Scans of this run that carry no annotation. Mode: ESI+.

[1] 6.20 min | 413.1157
Major (> 15 %) | 95.076 98.092 103.058 107.081 110.051 114.050 119.999 121.064 250.000 265.181 276.176 277.153 283.080 338.087 349.079 352.103 365.113 367.175 369.101 382.286 395.196 411.129

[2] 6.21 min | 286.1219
Major (> 15 %) | 89.031 116.050 117.048 134.061 144.046 145.051 162.053 241.094 269.112 284.144
Minor (≤ 15 %) | 104.048 105.068 107.046 108.080 119.067 120.076 128.046 130.068 164.058 172.046 185.072 270.139

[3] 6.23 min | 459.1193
Major (> 15 %) | 121.063 275.049 280.024 413.106
Minor (≤ 15 %) | 103.047 107.054 114.008 120.041 122.068 132.070 147.090 176.988 278.031 278.150 279.097 281.027 282.075 283.095 284.132 311.139 321.060 322.126

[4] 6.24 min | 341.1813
Major (> 15 %) | 103.036 327.201 339.124
Minor (≤ 15 %) | 105.045 106.060 106.112 121.059 130.064 133.080 162.056 270.102 276.078 277.106 279.091 280.096 283.155 292.042 294.028 295.114 296.106 326.067 328.200

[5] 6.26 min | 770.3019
Major (> 15 %) | 275.047 412.112 413.113 414.121
Minor (≤ 15 %) | 276.056 293.053 294.058 316.060 354.070 410.110 411.126 415.106 430.116 431.113 448.124 454.138 477.096 527.103 589.191 591.196 592.206 609.208

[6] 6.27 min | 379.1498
Major (> 15 %) | 103.051 105.033 121.056 122.067 132.034 136.043 198.127 202.092 270.075 319.130 349.123 360.068 363.129 377.130
Minor (≤ 15 %) | 115.086 129.057 232.111 272.098 276.045 316.155 320.129 345.126

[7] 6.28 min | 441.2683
Major (> 15 %) | 98.057 121.064 261.119 264.116 308.165 309.156 423.259
Minor (≤ 15 %) | 103.055 107.049 109.064 110.058 126.090 243.936 260.099 265.108 270.190 274.093 280.165 326.165 349.110 424.263 439.199

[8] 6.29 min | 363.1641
Major (> 15 %) | 121.063 122.067 123.069 363.161
Minor (≤ 15 %) | 91.050 92.055 93.064 94.069 95.076 103.052 104.054 105.060 124.077 138.086 139.094 180.106 181.106 305.155 361.134

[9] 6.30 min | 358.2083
Major (> 15 %) | 103.052 121.065 122.066 138.091 180.107
Minor (≤ 15 %) | 91.050 92.053 93.066 104.055 133.084 139.092 181.107

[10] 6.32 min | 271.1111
Major (> 15 %) | 93.051 111.007 115.053 120.076 140.047 195.096 255.115
Minor (≤ 15 %) | 109.060 110.083 116.052 121.026 124.076 129.083 130.155 159.055 180.104 207.103 221.921 237.093 253.093 256.110 271.110

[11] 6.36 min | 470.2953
Major (> 15 %) | 114.085 130.065 293.092
Minor (≤ 15 %) | 111.087 115.083 124.115 131.065 136.114 141.072 143.073 153.134 227.145 228.141 291.112 291.206 292.165 294.106 368.088 371.166 372.146 454.135 468.169

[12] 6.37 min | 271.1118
Major (> 15 %) | 98.056 110.025 115.051 128.054 195.089 255.110
Minor (≤ 15 %) | 99.016 99.092 103.077 105.040 107.076 113.042 124.072 130.048 135.092 161.103 168.081 171.059 194.064 253.066 254.122 269.110

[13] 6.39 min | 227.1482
Major (> 15 %) | 86.068 94.057 96.047 97.049 98.049 106.060 109.069 110.057 114.068 115.091 124.108 136.111 153.137 154.135 181.135 199.140
Minor (≤ 15 %) | 99.059 107.060 111.089 113.034 125.079 182.119

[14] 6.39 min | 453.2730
Major (> 15 %) | 111.091 114.081 124.108 136.111 153.138 227.147
Minor (≤ 15 %) | 86.063 94.063 96.039 97.068 110.088 113.071 115.077 125.072 126.052 126.122 137.114 143.081 154.127 170.069 181.133 228.143

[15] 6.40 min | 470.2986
Major (> 15 %) | 114.086 124.109 130.063 227.138 293.092
Minor (≤ 15 %) | 96.040 103.051 113.068 115.055 120.077 121.067 131.070 132.080 153.139 181.114 209.126 294.090 348.180 369.182 404.086 451.097 468.133

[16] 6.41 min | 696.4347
Major (> 15 %) | 453.270 454.273
Minor (≤ 15 %) | 153.138 181.136 182.136 209.133 227.148 228.149 455.273

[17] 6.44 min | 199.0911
Major (> 15 %) | 117.059 126.046 127.054 128.050 129.045 145.064 153.054 154.063 155.062 181.075
Minor (≤ 15 %) | 91.047 103.053 110.089 115.050 121.064 125.036 130.063 141.058 146.064 156.065 179.058 182.081

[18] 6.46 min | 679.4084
Major (> 15 %) | 433.128 451.148 452.132 453.268 454.271 455.143
Minor (≤ 15 %) | 120.042 278.104 310.041 333.125 338.124 409.141 411.107 419.151 436.147 438.131 453.029 454.150 456.070 475.167 492.091 493.123

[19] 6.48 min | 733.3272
Major (> 15 %) | 299.064 506.182 507.179 508.182 524.195 525.196 548.206
Minor (≤ 15 %) | 279.027 280.078 282.083 293.071 322.080 341.063 363.109 364.085 365.105 407.145 448.150 461.159 505.164 510.075 549.213

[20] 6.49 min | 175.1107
Major (> 15 %) | 92.056 103.054 104.044 105.036 117.051 121.046 130.067 144.077 148.073 162.053
Minor (≤ 15 %) | 102.040 170.946

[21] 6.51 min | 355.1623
Major (> 15 %) | 97.025 101.062 114.048 121.057 130.060 132.042 135.088 140.046 191.041 265.098 266.105 268.111 270.063 274.066 277.089 294.088 321.082 325.155 336.078 337.110 338.090 353.133

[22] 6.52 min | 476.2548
Major (> 15 %) | 103.053 120.077 126.058 158.095 162.055 249.118 265.133 267.108 280.087 283.110 290.132 292.171 319.062 335.083 352.075 377.100 398.113 435.151 456.272 458.127 460.183 474.238

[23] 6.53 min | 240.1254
Major (> 15 %) | 127.051 128.051 153.059 154.064 155.065 181.079
Minor (≤ 15 %) | 91.049 103.052 104.070 115.046 119.056 121.062 122.067 129.048 130.068 139.026 145.061 146.061 156.081 169.076 180.070 182.080

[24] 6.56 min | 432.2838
Major (> 15 %) | 103.052 114.064 133.084 182.188 253.030 281.085 293.074 294.071 302.151 307.074 317.978 337.131 345.018 369.211 373.200 387.120 400.101 403.220 415.247 416.124 421.034 430.108

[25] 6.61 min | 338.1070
Major (> 15 %) | 115.059 121.063 151.059 276.092 318.052 320.109 321.073 336.135 338.108
Minor (≤ 15 %) | 119.084 154.057 265.213 278.006 279.082 281.155 290.088 291.116 303.142 311.063 318.247 319.074 323.120

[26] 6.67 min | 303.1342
Major (> 15 %) | 134.060 283.106 284.109 285.117 303.134
Minor (≤ 15 %) | 106.065 107.052 109.068 116.980 119.050 130.064 135.074 136.068 140.047 152.078 256.119 263.139 264.134 265.093 286.115 288.126 301.121

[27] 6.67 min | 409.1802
Major (> 15 %) | 409.177
Minor (≤ 15 %) | 103.968 110.061 111.040 119.048 121.065 264.125 265.072 275.135 277.098 278.061 299.094 303.160 304.074 305.091 313.051 331.102 348.137 359.226 373.140 391.146 407.167

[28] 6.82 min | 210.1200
Major (> 15 %) | 91.051 95.044 107.048 119.048 151.076
Minor (≤ 15 %) | 89.037 92.052 96.043 98.057 103.055 105.072 108.056 109.049 114.082 115.057 118.037 120.053 121.037 123.076 136.049 137.056 152.081

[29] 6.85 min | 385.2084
Major (> 15 %) | 103.036 133.083 371.232
Minor (≤ 15 %) | 91.043 108.047 109.070 115.067 124.087 131.060 141.059 169.000 269.159 272.084 283.168 295.162 322.156 327.193 352.092 365.157 366.159 369.148 383.133

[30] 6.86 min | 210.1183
Major (> 15 %) | 91.050 107.049 119.048 151.075
Minor (≤ 15 %) | 89.033 92.054 95.045 96.047 103.053 108.054 109.061 115.053 118.042 120.051 121.055 123.073 136.051 137.062 140.048 152.077

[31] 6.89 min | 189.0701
Major (> 15 %) | 89.031 94.059 114.029 115.043 116.046 117.052 130.062 144.045 172.062
Minor (≤ 15 %) | 90.045 103.055 104.047 105.074 111.056 112.068 114.922 118.064 128.052 129.038 129.898 134.070 136.035

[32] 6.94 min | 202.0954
Major (> 15 %) | 115.055 116.058 117.062 130.065 131.065 142.059 143.076
Minor (≤ 15 %) | 89.035 90.037 91.055 95.047 98.958 102.036 103.054 106.068 111.044 118.057 126.047 127.088 144.067 159.063 160.075

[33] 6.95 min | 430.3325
Major (> 15 %) | 430.331
Minor (≤ 15 %) | 92.045 98.094 100.046 105.047 121.066 150.079 261.120 270.156 272.008 281.099 288.102 293.124 308.106 321.084 325.142 350.142 352.133 395.169 398.306 414.124 414.346

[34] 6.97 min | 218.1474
Major (> 15 %) | 96.054 103.059 104.049 105.054 108.041 109.043 115.055 117.054 123.069 130.062 132.048 133.049 150.077 160.075
Minor (≤ 15 %) | 91.049 94.033 107.036 118.060 145.113 161.079 162.080 201.106

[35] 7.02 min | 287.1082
Major (> 15 %) | 91.048 94.057 115.053 116.048 117.028 119.047 120.046 122.056 123.066 134.061 151.080 162.056 264.941 267.110 268.105 269.132 270.050 270.168 271.097
Minor (≤ 15 %) | 106.065 152.061 181.070

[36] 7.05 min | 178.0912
Major (> 15 %) | 91.054 103.053 104.048 105.062 106.062 115.056 116.053 117.057 118.066 121.061 130.066 131.070 132.071 133.074 142.065 160.073
Minor (≤ 15 %) | 89.032 90.040 93.055 102.037 113.035 140.048

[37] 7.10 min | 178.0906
Major (> 15 %) | 89.034 103.051 104.047 106.062 115.054 116.051 117.057 118.061 121.063 130.065 132.068 133.081 160.075
Minor (≤ 15 %) | 90.038 91.051 93.059 94.061 105.055 120.076 131.072 140.062 142.064

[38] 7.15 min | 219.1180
Major (> 15 %) | 91.050 103.052 104.049 105.060 115.053 116.051 117.056 118.059 120.078 130.063 131.062 132.057 160.075
Minor (≤ 15 %) | 106.066 113.033 119.067 121.082 128.057 133.074 150.077 159.091 161.083

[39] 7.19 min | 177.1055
Major (> 15 %) | 89.030 90.044 91.050 103.055 104.048 106.062 115.053 117.057 130.064 132.071 142.060
Minor (≤ 15 %) | 92.019 93.047 106.146 113.037 116.052 118.066 120.075 123.042 133.085 140.060 160.066

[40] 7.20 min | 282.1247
Major (> 15 %) | 70.986 91.049 93.063 97.059 102.033 103.052 105.050 109.099 110.052 115.047 120.041 121.033 130.067 131.058 134.054 136.052 140.055 190.054 262.070 263.091 267.116 280.042

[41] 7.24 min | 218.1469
Major (> 15 %) | 103.052 104.049 106.038 115.053 116.051 117.056 118.063 130.064 132.056 133.050 150.078 160.077
Minor (≤ 15 %) | 91.050 93.055 105.061 120.077 131.064 134.053 140.048 142.066 151.079 159.091

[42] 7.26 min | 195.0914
Major (> 15 %) | 93.047 95.084 97.037 99.073 100.074 102.038 105.052 107.075 108.034 109.032 113.040 115.050 116.052 116.980 117.042 118.060 122.059 123.047 140.046 152.066 155.066 169.041

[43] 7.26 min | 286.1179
Major (> 15 %) | 103.048 114.085 120.040 121.056 267.113 268.115 269.157
Minor (≤ 15 %) | 89.958 92.043 104.047 105.043 108.060 111.090 116.049 122.059 130.076 132.038 154.039 201.047 269.057 270.094 284.119

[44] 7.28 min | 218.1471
Major (> 15 %) | 104.048 106.039 115.053 117.056 130.064 132.055 133.049 150.078 160.075
Minor (≤ 15 %) | 103.050 105.065 107.038 116.050 118.062 120.074 131.062 134.052 140.049 142.067 151.071 159.091 177.096

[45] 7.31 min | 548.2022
Major (> 15 %) | 130.063 261.113 262.124 273.099 277.982 283.111 284.118 286.103 287.097 288.071 289.069 290.112 297.111 301.122 333.057 356.065 374.077 380.156 440.182 510.136 529.165 546.145

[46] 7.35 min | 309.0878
Major (> 15 %) | 91.046 106.041 132.043 147.087 162.090 238.117 261.124 291.078 291.184 292.093 295.138 307.113
Minor (≤ 15 %) | 110.063 118.069 134.060 151.071 160.057 176.068 205.207 237.105 252.102 278.066

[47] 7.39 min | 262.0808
Major (> 15 %) | 103.052 114.054 120.078
Minor (≤ 15 %) | 86.055 91.048 93.062 97.033 98.043 102.042 104.053 105.065 106.064 107.043 115.051 117.052 118.058 121.080 124.059 131.048 141.065 150.059 260.101

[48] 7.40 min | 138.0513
Major (> 15 %) | 109.082 120.046 120.571 121.072

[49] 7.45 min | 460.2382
Major (> 15 %) | 103.037 279.147 323.163 397.204 443.209
Minor (≤ 15 %) | 104.044 106.061 147.065 282.118 295.165 300.128 324.165 339.189 367.193 376.153 383.097 398.203 417.098 427.104 441.095 444.209 458.202

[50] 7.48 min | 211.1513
Major (> 15 %) | 98.054 114.091 115.052 138.127 154.075
Minor (≤ 15 %) | 94.061 97.060 99.084 107.057 108.080 109.022 109.084 110.076 112.024 113.068 125.072 127.078 137.089 140.050 153.071 155.157 183.156

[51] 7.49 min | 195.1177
Major (> 15 %) | 107.059 108.068 121.077 122.082 123.090 135.092 149.108
Minor (≤ 15 %) | 93.050 94.063 95.056 96.065 106.057 109.069 111.081 117.061 118.062 119.068 124.107 133.074 136.096 139.089 150.110

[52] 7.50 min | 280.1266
Major (> 15 %) | 107.036 121.051 122.056 123.063 148.063 164.018 196.067 262.108 263.103
Minor (≤ 15 %) | 94.038 103.049 106.037 108.051 117.054 124.061 130.061 132.065 133.047 149.063 179.034 261.104 264.096

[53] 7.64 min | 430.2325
Major (> 15 %) | 98.091 116.106 118.065 130.066 132.074 158.058 160.077 271.165 272.161 401.106 428.321
Minor (≤ 15 %) | 99.083 115.053 159.063 161.083 279.149 296.103 298.154 300.118 302.102 338.078 428.133

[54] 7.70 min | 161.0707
Major (> 15 %) | 89.034 92.013 104.050 105.052 107.046 120.048 133.078 134.067 161.067
Minor (≤ 15 %) | 103.033 106.023 108.043 111.043 118.051 132.038 135.078

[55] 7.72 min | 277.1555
Major (> 15 %) | 107.047
Minor (≤ 15 %) | 91.051 92.046 93.052 94.065 96.075 98.029 103.049 104.058 108.057 109.083 112.033 113.041 114.039 119.045 121.062 133.062 134.055 136.080 260.088 261.079 275.143

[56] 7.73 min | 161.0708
Major (> 15 %) | 92.025 99.018 104.047 106.039 107.045 111.039 113.026 116.074 118.040 131.064 132.072 133.076 134.064 135.053 161.068

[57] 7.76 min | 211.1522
Major (> 15 %) | 98.055 114.091 138.127
Minor (≤ 15 %) | 86.093 97.050 99.062 108.077 109.082 110.079 112.023 113.069 115.083 125.069 126.065 127.086 137.072 139.130 153.067 154.073 155.077 155.157 183.151

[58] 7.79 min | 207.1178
Major (> 15 %) | 102.037 103.054 105.063 106.066 107.067 114.076 116.053 120.059 123.099 130.060 136.044 143.047 148.069
Minor (≤ 15 %) | 91.046 92.043 94.054 101.041 104.044 118.106 125.065 138.134 162.075

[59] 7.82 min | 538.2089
Major (> 15 %) | 107.047 277.151 310.057 311.066 328.081 329.077 343.120 371.070 463.126 474.192 536.250 538.202
Minor (≤ 15 %) | 280.054 299.014 308.090 316.105 325.121 346.077 349.115 492.210 510.219 520.198

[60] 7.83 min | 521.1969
Major (> 15 %) | 267.080 268.058 271.086 285.085 291.118 293.080 294.042 309.137 311.090 312.061 313.109 327.116 329.084 352.101 475.200 491.189 493.200 494.210 516.242 519.154
Minor (≤ 15 %) | 310.161 328.098

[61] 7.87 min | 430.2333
Major (> 15 %) | 98.094 116.105 160.075 271.161 428.313 430.231
Minor (≤ 15 %) | 99.081 109.075 118.065 130.064 131.071 132.084 253.158 272.164 287.131 315.128 366.142 369.098 394.134 398.108 399.118 428.145

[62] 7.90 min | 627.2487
Major (> 15 %) | 281.071 283.084 288.131 300.126 301.102 311.107 312.101 316.119 324.101 329.129 330.038 361.114 365.116 372.113 373.115 386.079 413.142 417.107 418.118 458.132 492.200 493.207

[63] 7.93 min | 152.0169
Major (> 15 %) | 93.036 97.006 99.007 105.983 107.049 108.067 120.042 123.989 124.066 135.101 135.991
Minor (≤ 15 %) | 106.876 134.004

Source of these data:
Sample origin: Streptomyces
Instrument: micrOTOF-Q II
Sample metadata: method: C18 reverse phase, ESI positive, micrOTOF-Q II; material: bacterial culture extract; medium: A1 liquid medium; extract: ethyl acetate; insecticidal activity class: A
Study: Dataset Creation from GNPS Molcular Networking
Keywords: Marine, Bacteria
MassIVE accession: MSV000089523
